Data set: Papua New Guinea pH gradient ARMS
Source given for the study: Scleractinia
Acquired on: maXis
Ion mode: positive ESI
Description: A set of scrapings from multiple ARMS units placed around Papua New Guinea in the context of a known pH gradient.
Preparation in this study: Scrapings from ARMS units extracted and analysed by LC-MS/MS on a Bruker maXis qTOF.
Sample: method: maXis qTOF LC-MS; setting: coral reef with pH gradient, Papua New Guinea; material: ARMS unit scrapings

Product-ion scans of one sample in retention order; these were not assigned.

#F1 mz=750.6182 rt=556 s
                Mass    RelativeIntensity
=========================================
             117.091                   11
             216.936                   11
             294.935                   11
             301.140                   19
             336.937                   13
             393.301                   14
             412.139                   11
             413.268                  100
             414.268                   13
             422.867                   10

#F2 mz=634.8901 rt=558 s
                Mass    RelativeIntensity
=========================================
             158.962                   26
             161.093                    8
             200.952                    8
             201.161                    8
             226.950                  100
             241.193                    9
             294.934                   16
             360.871                    8
             362.916                   13
             364.187                    9

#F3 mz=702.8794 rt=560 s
                Mass    RelativeIntensity
=========================================
             158.964                   10
             226.951                  100
             294.934                   11
             315.870                    8
             329.244                    9
             362.920                   20
             430.908                   10
             437.177                   10
             499.890                    8
             683.533                   10

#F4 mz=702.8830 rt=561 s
                Mass    RelativeIntensity
=========================================
             226.951                  100
             294.937                   12
             295.946                    9
             339.171                    9
             362.928                   35
             371.298                   10
             385.255                    8
             430.922                   13
             498.914                   10
             572.827                    9

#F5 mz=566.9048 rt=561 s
                Mass    RelativeIntensity
=========================================
             158.962                   26
             159.959                   15
             216.916                    8
             226.949                  100
             227.952                    8
             280.193                    9
             294.938                    9
             320.867                    8
             323.232                   10
             362.913                    9

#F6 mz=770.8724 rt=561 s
                Mass    RelativeIntensity
=========================================
             226.949                   31
             294.936                   24
             362.927                   75
             363.929                   38
             413.249                   18
             413.878                   19
             430.913                   55
             498.905                  100
             566.888                   39
             634.870                   18

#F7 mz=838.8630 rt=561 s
                Mass    RelativeIntensity
=========================================
             158.969                   19
             226.950                   50
             344.865                   15
             362.926                   61
             430.911                  100
             431.911                   25
             432.921                   15
             498.901                   28
             835.581                   57
             836.585                   44

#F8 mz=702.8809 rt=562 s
                Mass    RelativeIntensity
=========================================
             158.962                   13
             226.952                  100
             249.167                    8
             253.130                    7
             294.872                    6
             294.944                   16
             362.928                   38
             363.930                    5
             365.135                    5
             700.540                    6

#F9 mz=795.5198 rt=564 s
                Mass    RelativeIntensity
=========================================
             147.121                   53
             192.046                   54
             203.049                   52
             226.949                  100
             333.232                   49
             349.296                   62
             517.269                   58
             518.281                   58
             519.303                   90
             520.291                   48

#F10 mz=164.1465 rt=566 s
                Mass    RelativeIntensity
=========================================
             119.068                   18
             120.078                   26
             121.094                   17
             133.074                   12
             134.096                   53
             135.103                  100
             148.113                   16
             149.115                   21
             150.122                   13
             164.144                   15

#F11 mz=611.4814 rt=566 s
                Mass    RelativeIntensity
=========================================
             109.100                   19
             149.126                   23
             200.953                  100
             215.141                   16
             239.177                   16
             241.193                   21
             259.209                   19
             335.255                   37
             519.414                   20
             593.436                   16

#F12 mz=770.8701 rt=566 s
                Mass    RelativeIntensity
=========================================
             158.963                   19
             216.922                    9
             226.952                  100
             291.896                   10
             294.938                   17
             362.926                   54
             425.253                   11
             430.909                   32
             499.925                   11
             531.958                   10

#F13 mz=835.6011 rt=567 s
                Mass    RelativeIntensity
=========================================
             201.162                   18
             226.950                   52
             227.960                   17
             362.922                   36
             413.269                   15
             430.913                  100
             498.903                   36
             566.900                   18
             629.261                   17
             835.589                   85

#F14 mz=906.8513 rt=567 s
                Mass    RelativeIntensity
=========================================
             158.969                   17
             226.953                   68
             362.934                   31
             430.913                  100
             431.915                   27
             485.362                   31
             498.901                   78
             566.891                   62
             702.878                   17
             836.600                   26

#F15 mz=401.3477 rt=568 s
                Mass    RelativeIntensity
=========================================
             109.061                   35
             110.070                   16
             135.079                   13
             137.058                  100
             163.077                   22
             177.095                   22
             178.094                   13
             191.113                   14
             199.141                   13
             381.209                   16

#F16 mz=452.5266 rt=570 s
                Mass    RelativeIntensity
=========================================
             128.957                   77
             158.962                   85
             200.862                   82
             200.955                   85
             203.099                   61
             226.957                   44
             237.143                  100
             261.123                   82
             389.277                   76
             434.316                   79

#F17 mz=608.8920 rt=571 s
                Mass    RelativeIntensity
=========================================
             158.961                    9
             200.950                  100
             201.947                    9
             202.954                   11
             226.947                   22
             270.967                   22
             336.926                   36
             386.876                    9
             547.295                   11
             607.383                   13

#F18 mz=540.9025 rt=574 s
                Mass    RelativeIntensity
=========================================
             158.960                   11
             174.952                   13
             197.967                   16
             200.953                  100
             201.963                   15
             226.947                   12
             243.144                   16
             357.868                   12
             456.278                   16
             539.263                   11

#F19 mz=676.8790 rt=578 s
                Mass    RelativeIntensity
=========================================
             135.079                   23
             200.950                   31
             226.950                   50
             261.124                   19
             336.927                  100
             367.298                   19
             404.914                   74
             446.899                   24
             472.901                   60
             540.881                   31

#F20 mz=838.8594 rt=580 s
                Mass    RelativeIntensity
=========================================
             226.951                   30
             294.937                   16
             362.926                   56
             430.917                  100
             498.906                   23
             566.897                   12
             771.511                   17
             772.497                   11
             835.571                   15
             836.582                   14

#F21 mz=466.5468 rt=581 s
                Mass    RelativeIntensity
=========================================
             129.983                  100
             158.965                   39
             226.942                   43
             317.139                   26
             329.120                   29
             333.132                   25
             368.898                   24
             401.235                   30
             429.696                   26
             464.512                   25

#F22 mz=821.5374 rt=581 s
                Mass    RelativeIntensity
=========================================
             226.956                  100
             336.923                   46
             404.919                   47
             514.883                   47
             520.353                   44
             537.914                   44
             545.315                   44
             634.889                   45
             676.867                   53
             819.602                   98

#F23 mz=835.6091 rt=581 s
                Mass    RelativeIntensity
=========================================
             226.951                   43
             294.933                   20
             296.946                   13
             362.926                  100
             430.913                   74
             430.972                   15
             498.887                   14
             498.933                   25
             566.889                   19
             833.572                   25

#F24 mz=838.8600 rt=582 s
                Mass    RelativeIntensity
=========================================
             158.963                   15
             226.950                   63
             311.931                   14
             362.931                   49
             430.912                  100
             498.908                   23
             566.888                   34
             771.487                   17
             772.487                   13
             835.577                   13

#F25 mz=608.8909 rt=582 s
                Mass    RelativeIntensity
=========================================
             158.962                   12
             174.090                    8
             200.950                  100
             205.090                    9
             226.948                   30
             242.927                   10
             244.945                    9
             336.922                   11
             460.352                    8
             543.828                    8

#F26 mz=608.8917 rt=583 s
                Mass    RelativeIntensity
=========================================
             129.988                   10
             133.980                    9
             197.969                    9
             200.951                  100
             226.948                   35
             268.941                    9
             336.923                   28
             337.837                    9
             353.039                   11
             404.910                   12

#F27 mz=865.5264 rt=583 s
                Mass    RelativeIntensity
=========================================
             226.950                   12
             265.953                   11
             354.904                   10
             375.932                    8
             404.910                    8
             760.438                    8
             797.513                  100
             798.510                   38
             799.534                   11
             819.497                    8

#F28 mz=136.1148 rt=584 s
                Mass    RelativeIntensity
=========================================
              91.053                   14
              93.077                    9
              94.080                   10
              95.084                   10
             106.064                   29
             120.079                   54
             121.088                  100
             122.086                   17
             134.097                   39
             136.111                   56

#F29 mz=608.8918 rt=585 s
                Mass    RelativeIntensity
=========================================
             174.939                   15
             200.952                  100
             201.950                   13
             226.950                   46
             242.939                   13
             253.126                   13
             268.028                   13
             294.933                   22
             336.928                   37
             404.912                   13

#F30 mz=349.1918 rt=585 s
                Mass    RelativeIntensity
=========================================
             107.966                   85
             145.059                   32
             256.264                  100
             275.158                   90
             325.142                   76
             346.967                   65
